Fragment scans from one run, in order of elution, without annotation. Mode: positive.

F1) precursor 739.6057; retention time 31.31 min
#1 265.1863 / 261
#2 399.3906 / 871
#3 415.4801 / 244
#4 419.3605 / 197
#5 456.4293 / 173
#6 477.4365 / 176
#7 528.4014 / 240
#8 553.7230 / 202
#9 561.6129 / 182
#10 593.6289 / 417
#11 603.9102 / 197
#12 620.6087 / 346
#13 627.5795 / 170
#14 641.6283 / 978
#15 654.3901 / 172
#16 663.5972 / 252
#17 665.3521 / 302
#18 666.4151 / 638
#19 675.2507 / 188
#20 679.6253 / 299
#21 680.5899 / 197
#22 681.8281 / 386
#23 695.1069 / 553
#24 713.4333 / 290
#25 715.1589 / 217
#26 717.9747 / 206
#27 721.9479 / 999
#28 722.6164 / 248

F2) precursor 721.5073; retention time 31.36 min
#1 183.9640 / 772
#2 315.1226 / 146
#3 335.2990 / 178
#4 362.9977 / 469
#5 417.8942 / 130
#6 490.2922 / 174
#7 515.5958 / 155
#8 532.3686 / 646
#9 535.5294 / 274
#10 545.5737 / 164
#11 547.7075 / 162
#12 560.4392 / 124
#13 572.6022 / 126
#14 577.7339 / 143
#15 597.6328 / 380
#16 606.6408 / 542
#17 611.5020 / 184
#18 617.7845 / 213
#19 636.1219 / 201
#20 647.3578 / 350
#21 661.8599 / 404
#22 663.6974 / 183
#23 678.2569 / 231
#24 685.6268 / 174
#25 691.4326 / 412
#26 703.6533 / 999
#27 704.5046 / 152
#28 705.5739 / 574

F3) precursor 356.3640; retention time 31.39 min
#1 95.9860 / 73
#2 116.0723 / 76
#3 128.9537 / 133
#4 174.9130 / 75
#5 175.0078 / 69
#6 205.0926 / 75
#7 248.0492 / 69
#8 286.0089 / 204
#9 295.2995 / 185
#10 326.3339 / 102
#11 338.3422 / 999
#12 345.8191 / 82

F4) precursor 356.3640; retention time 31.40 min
#1 111.1089 / 287
#2 141.1806 / 94
#3 169.1358 / 121
#4 181.1527 / 239
#5 198.1663 / 102
#6 203.0991 / 79
#7 211.2449 / 184
#8 235.2346 / 134
#9 243.2877 / 140
#10 244.2562 / 240
#11 245.1225 / 97
#12 268.1438 / 454
#13 271.1345 / 143
#14 281.2594 / 335
#15 282.3335 / 358
#16 283.2122 / 75
#17 284.3483 / 270
#18 297.8669 / 219
#19 299.2609 / 108
#20 300.2538 / 117
#21 310.3850 / 787
#22 311.3401 / 357
#23 312.3720 / 166
#24 315.1746 / 97
#25 319.0133 / 120
#26 320.3946 / 104
#27 321.3076 / 387
#28 339.3341 / 999

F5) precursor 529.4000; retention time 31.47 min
#1 175.0252 / 66
#2 182.9768 / 63
#3 230.0854 / 91
#4 263.1047 / 79
#5 313.2325 / 65
#6 323.1681 / 102
#7 367.2057 / 124
#8 379.4253 / 68
#9 403.3107 / 210
#10 411.2034 / 67
#11 423.8647 / 110
#12 441.5111 / 62
#13 442.3065 / 60
#14 444.4025 / 171
#15 455.3855 / 136
#16 456.4953 / 104
#17 466.9321 / 72
#18 469.3289 / 239
#19 471.4133 / 276
#20 473.3701 / 521
#21 484.8833 / 78
#22 493.2607 / 108
#23 494.5156 / 150
#24 499.2807 / 526
#25 511.4504 / 999
#26 512.4992 / 334
#27 519.4258 / 72
#28 520.4706 / 163

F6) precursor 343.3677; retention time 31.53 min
#1 82.1119 / 73
#2 95.0034 / 174
#3 96.0799 / 130
#4 109.1398 / 99
#5 113.1095 / 135
#6 123.1424 / 284
#7 125.9994 / 98
#8 135.1088 / 77
#9 149.1246 / 119
#10 163.1119 / 79
#11 187.2034 / 101
#12 199.1927 / 83
#13 215.1189 / 85
#14 217.2718 / 126
#15 227.2455 / 96
#16 240.2524 / 302
#17 247.2190 / 112
#18 249.1817 / 87
#19 250.2037 / 129
#20 251.1969 / 81
#21 255.1729 / 300
#22 260.1431 / 105
#23 265.1963 / 91
#24 283.2630 / 117
#25 286.3473 / 365
#26 287.3439 / 533
#27 298.3477 / 407
#28 311.3001 / 999

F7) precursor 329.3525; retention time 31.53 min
#1 98.9839 / 999
#2 128.9534 / 114
#3 174.9915 / 134
#4 178.9534 / 62
#5 187.1251 / 51
#6 197.0781 / 72
#7 209.0942 / 73
#8 226.8871 / 129
#9 245.2047 / 57
#10 246.2453 / 61
#11 255.1208 / 91
#12 268.2635 / 92
#13 311.1584 / 66

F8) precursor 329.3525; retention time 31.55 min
#1 135.0366 / 63
#2 143.0898 / 51
#3 151.1688 / 59
#4 175.1983 / 89
#5 177.0511 / 108
#6 185.0712 / 95
#7 201.1369 / 69
#8 203.1812 / 124
#9 205.1373 / 77
#10 209.1841 / 167
#11 219.2787 / 52
#12 233.2295 / 58
#13 245.0255 / 119
#14 251.0613 / 531
#15 252.9527 / 999
#16 254.1724 / 150
#17 255.2687 / 197
#18 256.1509 / 44
#19 259.1986 / 75
#20 268.3104 / 124
#21 269.2721 / 71
#22 283.3357 / 58
#23 285.3260 / 79
#24 301.2750 / 116
#25 303.0107 / 61
#26 311.2539 / 610
#27 312.3551 / 184
#28 313.2867 / 62

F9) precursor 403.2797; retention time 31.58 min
#1 137.0185 / 220
#2 329.2423 / 999
#3 403.2790 / 129

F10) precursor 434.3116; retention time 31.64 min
#1 137.1432 / 99
#2 165.1409 / 128
#3 238.2117 / 84
#4 285.3360 / 146
#5 291.1187 / 83
#6 306.2998 / 89
#7 321.1241 / 143
#8 322.1302 / 193
#9 322.9540 / 684
#10 324.2699 / 92
#11 324.9232 / 185
#12 326.0332 / 129
#13 348.9212 / 187
#14 352.3896 / 82
#15 364.4284 / 95
#16 373.7080 / 124
#17 375.4113 / 232
#18 376.3708 / 616
#19 378.3783 / 554
#20 379.3947 / 165
#21 389.4085 / 127
#22 398.4731 / 212
#23 413.4708 / 157
#24 415.4588 / 259
#25 416.4650 / 999
#26 417.4171 / 675
#27 418.4718 / 127
#28 423.8345 / 89

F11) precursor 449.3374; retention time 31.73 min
#1 138.0407 / 103
#2 151.1349 / 60
#3 165.1628 / 42
#4 195.1039 / 42
#5 240.2166 / 43
#6 263.1131 / 78
#7 287.0914 / 42
#8 291.2475 / 56
#9 305.0865 / 51
#10 333.2419 / 82
#11 335.2836 / 62
#12 337.2692 / 53
#13 352.4267 / 54
#14 361.3896 / 47
#15 375.3685 / 43
#16 376.2988 / 92
#17 379.4151 / 41
#18 389.2050 / 256
#19 391.3313 / 136
#20 392.4820 / 256
#21 393.1299 / 103
#22 404.4382 / 51
#23 407.1807 / 112
#24 413.3822 / 158
#25 431.3566 / 999
#26 432.4881 / 171
#27 433.3150 / 40
#28 440.3971 / 77

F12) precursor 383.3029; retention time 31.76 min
#1 82.9877 / 46
#2 97.0698 / 36
#3 123.0402 / 68
#4 138.1220 / 32
#5 155.1469 / 51
#6 163.1827 / 46
#7 167.0880 / 31
#8 169.2054 / 52
#9 175.1002 / 30
#10 177.0889 / 38
#11 179.1406 / 34
#12 228.2163 / 142
#13 247.1942 / 37
#14 253.2217 / 33
#15 257.1584 / 71
#16 267.3371 / 33
#17 271.2631 / 45
#18 287.3349 / 91
#19 299.2332 / 116
#20 313.1525 / 62
#21 322.7917 / 58
#22 324.3272 / 62
#23 327.2733 / 269
#24 328.2225 / 32
#25 337.2246 / 100
#26 341.4176 / 139
#27 365.3748 / 999
#28 366.2648 / 163

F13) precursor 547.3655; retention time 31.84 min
#1 235.7983 / 54
#2 264.3234 / 54
#3 283.1221 / 58
#4 375.4278 / 106
#5 399.3670 / 189
#6 400.3727 / 105
#7 428.4475 / 134
#8 429.4602 / 57
#9 432.8634 / 57
#10 433.6837 / 54
#11 461.3647 / 75
#12 462.8025 / 127
#13 472.5784 / 80
#14 473.4433 / 115
#15 483.7613 / 53
#16 486.4355 / 89
#17 487.5665 / 514
#18 488.6785 / 158
#19 489.4039 / 111
#20 495.8813 / 55
#21 502.5204 / 119
#22 505.4839 / 155
#23 520.4512 / 80
#24 528.7867 / 263
#25 529.5490 / 999
#26 530.5463 / 393
#27 532.5720 / 66
#28 538.7061 / 65

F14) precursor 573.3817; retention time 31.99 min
#1 230.1949 / 102
#2 245.0984 / 68
#3 254.9844 / 73
#4 319.3632 / 102
#5 321.2724 / 71
#6 329.3283 / 68
#7 347.2314 / 101
#8 354.4159 / 69
#9 425.9765 / 217
#10 435.4436 / 69
#11 461.4269 / 145
#12 470.7220 / 92
#13 474.2531 / 74
#14 487.8385 / 92
#15 488.4596 / 81
#16 499.5084 / 117
#17 513.2623 / 102
#18 515.4062 / 118
#19 517.4955 / 79
#20 528.7588 / 90
#21 529.4030 / 80
#22 537.0336 / 215
#23 539.6490 / 97
#24 541.3056 / 124
#25 543.4341 / 94
#26 555.3869 / 999
#27 556.4902 / 462
#28 564.4957 / 297

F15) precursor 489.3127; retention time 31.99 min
#1 234.1571 / 20
#2 321.1251 / 111
#3 322.1282 / 154
#4 377.1876 / 420
#5 378.1908 / 999
#6 433.2501 / 42
#7 434.2535 / 282

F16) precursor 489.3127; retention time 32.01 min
#1 377.3563 / 34
#2 378.2631 / 73
#3 433.2318 / 176
#4 434.2791 / 999
#5 472.5780 / 71
#6 473.4504 / 210

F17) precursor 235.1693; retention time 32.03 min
#1 95.0989 / 61
#2 97.0764 / 68
#3 99.0874 / 37
#4 118.1469 / 999
#5 123.0916 / 30
#6 129.0437 / 48
#7 132.0432 / 44
#8 137.0253 / 56
#9 143.1105 / 24
#10 151.0876 / 100
#11 165.1329 / 85
#12 175.0159 / 98
#13 176.0331 / 60
#14 177.0849 / 59
#15 179.1308 / 85
#16 193.1769 / 135
#17 207.1384 / 80
#18 217.2722 / 319

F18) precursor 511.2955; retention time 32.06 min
#1 102.1319 / 11
#2 104.1069 / 24
#3 128.9526 / 18
#4 130.9712 / 10
#5 160.0519 / 11
#6 224.8617 / 11
#7 229.1558 / 41
#8 275.1172 / 112
#9 318.0250 / 10
#10 329.1412 / 10
#11 344.2830 / 10
#12 386.6780 / 13
#13 421.8073 / 10
#14 428.1229 / 12
#15 481.2879 / 33
#16 511.2949 / 999

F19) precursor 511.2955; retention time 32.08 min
#1 164.9975 / 82
#2 171.0826 / 79
#3 181.1513 / 80
#4 216.1888 / 108
#5 229.1909 / 92
#6 273.3222 / 112
#7 275.1982 / 806
#8 383.4311 / 84
#9 392.7191 / 97
#10 395.3820 / 77
#11 408.3468 / 93
#12 429.3133 / 111
#13 437.3777 / 94
#14 450.7089 / 163
#15 451.4739 / 191
#16 453.2107 / 252
#17 454.4357 / 90
#18 455.3913 / 94
#19 465.5121 / 586
#20 466.5137 / 700
#21 475.5780 / 151
#22 479.6827 / 79
#23 481.4391 / 406
#24 482.3716 / 91
#25 492.7629 / 339
#26 493.5772 / 999
#27 494.4276 / 324
#28 503.1384 / 375

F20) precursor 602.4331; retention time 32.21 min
#1 163.0536 / 161
#2 273.2215 / 191
#3 283.2556 / 110
#4 284.9251 / 175
#5 305.2942 / 319
#6 379.4359 / 132
#7 447.5094 / 149
#8 459.3140 / 112
#9 475.4181 / 139
#10 498.3684 / 215
#11 501.2086 / 213
#12 517.4134 / 366
#13 525.3027 / 228
#14 528.4578 / 225
#15 540.7418 / 132
#16 542.5585 / 133
#17 543.7507 / 395
#18 544.6075 / 114
#19 546.5212 / 143
#20 557.7111 / 331
#21 559.4603 / 250
#22 567.4733 / 297
#23 570.8532 / 143
#24 572.9237 / 126
#25 576.2807 / 118
#26 584.3865 / 999
#27 585.6498 / 800
#28 593.6550 / 360

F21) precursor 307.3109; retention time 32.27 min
#1 81.1042 / 198
#2 85.0874 / 153
#3 95.0742 / 126
#4 111.1044 / 286
#5 121.0757 / 316
#6 123.0360 / 343
#7 135.1712 / 218
#8 137.1508 / 273
#9 149.0661 / 481
#10 151.0939 / 127
#11 161.1736 / 156
#12 162.1809 / 147
#13 163.1385 / 527
#14 167.1441 / 301
#15 169.0933 / 112
#16 179.1693 / 115
#17 180.1036 / 174
#18 181.1797 / 325
#19 197.2123 / 219
#20 205.2258 / 999
#21 219.2673 / 168
#22 221.8322 / 124
#23 247.2447 / 282
#24 251.1853 / 296
#25 263.0664 / 336
#26 264.1306 / 193
#27 265.2494 / 798
#28 290.1942 / 523

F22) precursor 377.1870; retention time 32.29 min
#1 148.9680 / 20
#2 167.1031 / 21
#3 252.7201 / 21
#4 265.0944 / 43
#5 291.2215 / 33
#6 293.0706 / 66
#7 317.0938 / 37
#8 321.1597 / 999
#9 322.2161 / 42
#10 333.4148 / 40
#11 359.4285 / 207

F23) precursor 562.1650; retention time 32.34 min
#1 96.9898 / 42
#2 128.9532 / 61
#3 149.9482 / 50
#4 255.7714 / 50
#5 270.2417 / 71
#6 303.2809 / 59
#7 312.8663 / 39
#8 330.9536 / 42
#9 361.2849 / 999
#10 362.2875 / 190
#11 403.2054 / 87
#12 404.2074 / 302
#13 405.2090 / 346
#14 419.3443 / 49
#15 460.2700 / 142
#16 461.2717 / 346
#17 510.2174 / 45
#18 517.3303 / 116
#19 542.8730 / 43

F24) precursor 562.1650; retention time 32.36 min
#1 270.2282 / 21
#2 361.3893 / 396
#3 362.4019 / 81
#4 477.2452 / 46
#5 501.5213 / 31
#6 502.4673 / 38
#7 504.4726 / 44
#8 515.5173 / 68
#9 516.4534 / 561
#10 517.3828 / 999
#11 518.9346 / 28
#12 526.6020 / 23
#13 543.6034 / 119
#14 544.5490 / 116
#15 553.9675 / 22

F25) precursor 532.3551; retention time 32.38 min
#1 159.1054 / 124
#2 165.1114 / 193
#3 180.1665 / 119
#4 332.3785 / 103
#5 401.7174 / 111
#6 406.3836 / 189
#7 420.2748 / 198
#8 433.3979 / 157
#9 444.8151 / 221
#10 447.1663 / 236
#11 451.4727 / 152
#12 468.4395 / 156
#13 469.4352 / 189
#14 470.2582 / 150
#15 472.3368 / 101
#16 473.3182 / 530
#17 474.3877 / 142
#18 475.4334 / 532
#19 476.5040 / 998
#20 477.4231 / 112
#21 487.4255 / 293
#22 491.2391 / 126
#23 496.3743 / 127
#24 501.4704 / 194
#25 504.5851 / 125
#26 513.8354 / 214
#27 515.5819 / 999
#28 522.9092 / 99

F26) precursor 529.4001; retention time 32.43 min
#1 164.9204 / 20
#2 211.0523 / 106
#3 267.1145 / 186
#4 361.1562 / 68
#5 417.2187 / 999
#6 473.2814 / 946

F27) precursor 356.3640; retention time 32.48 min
#1 90.0632 / 419
#2 125.0679 / 269
#3 137.0278 / 272
#4 146.0685 / 156
#5 148.9607 / 139
#6 162.0389 / 144
#7 169.1375 / 201
#8 205.1725 / 162
#9 209.2271 / 185
#10 232.1385 / 191
#11 242.2696 / 245
#12 267.1726 / 433
#13 268.1824 / 675
#14 272.0781 / 165
#15 284.2497 / 137
#16 285.1288 / 140
#17 295.3630 / 496
#18 296.1906 / 639
#19 297.2408 / 636
#20 298.0773 / 269
#21 299.1980 / 319
#22 300.3041 / 159
#23 311.3496 / 693
#24 314.3189 / 277
#25 326.3638 / 300
#26 328.1696 / 403
#27 334.7829 / 269
#28 339.3306 / 999

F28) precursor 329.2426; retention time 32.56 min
#1 99.0102 / 43
#2 136.9886 / 69
#3 149.1362 / 49
#4 151.1552 / 37
#5 159.0589 / 46
#6 171.1044 / 74
#7 174.9179 / 38
#8 181.0344 / 49
#9 183.0551 / 67
#10 189.1799 / 66
#11 195.1209 / 37
#12 207.1499 / 69
#13 209.0956 / 77
#14 219.1453 / 94
#15 223.1819 / 41
#16 244.9666 / 83
#17 250.9894 / 536
#18 252.9789 / 999
#19 255.2668 / 57
#20 268.2431 / 49
#21 270.1841 / 62
#22 272.2531 / 39
#23 273.2274 / 39
#24 298.3588 / 105
#25 299.3417 / 98
#26 301.2127 / 55
#27 311.2817 / 367
#28 312.2340 / 128

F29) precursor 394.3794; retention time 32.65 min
#1 98.0307 / 46
#2 109.0140 / 35
#3 123.0380 / 59
#4 125.1291 / 63
#5 165.1517 / 69
#6 186.8977 / 49
#7 195.0427 / 45
#8 197.1200 / 71
#9 220.2024 / 38
#10 281.3131 / 42
#11 282.2624 / 55
#12 292.1904 / 54
#13 306.3630 / 35
#14 317.3440 / 36
#15 321.3502 / 67
#16 331.2432 / 74
#17 334.3449 / 122
#18 336.3243 / 319
#19 338.3988 / 56
#20 349.3156 / 233
#21 352.2381 / 151
#22 353.2523 / 37
#23 358.1394 / 101
#24 362.4210 / 49
#25 366.3206 / 47
#26 376.3823 / 999
#27 377.3274 / 815
#28 378.1108 / 47

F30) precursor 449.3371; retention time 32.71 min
#1 123.0194 / 33
#2 137.0496 / 55
#3 138.0945 / 54
#4 150.0435 / 31
#5 181.1016 / 46
#6 207.2567 / 33
#7 245.1619 / 37
#8 268.2737 / 41
#9 279.2110 / 39
#10 337.3893 / 47
#11 352.3481 / 58
#12 359.2185 / 48
#13 365.3354 / 37
#14 373.3756 / 48
#15 375.3238 / 43
#16 376.2788 / 84
#17 389.3855 / 217
#18 391.3890 / 235
#19 392.4685 / 125
#20 403.3966 / 54
#21 404.4090 / 60
#22 405.4695 / 47
#23 407.3391 / 55
#24 408.2652 / 183
#25 413.4145 / 87
#26 431.4069 / 999
#27 432.3391 / 156
#28 440.6768 / 48

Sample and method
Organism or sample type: Homo sapiens
MS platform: LTQ Orbitrap Velos
Study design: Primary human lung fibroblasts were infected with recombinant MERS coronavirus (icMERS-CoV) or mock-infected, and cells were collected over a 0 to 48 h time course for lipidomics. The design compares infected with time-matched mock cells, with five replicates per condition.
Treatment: icMERS-CoV infection
Method: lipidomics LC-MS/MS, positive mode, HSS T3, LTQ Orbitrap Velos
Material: primary lung fibroblasts
Time: 0 h
Title: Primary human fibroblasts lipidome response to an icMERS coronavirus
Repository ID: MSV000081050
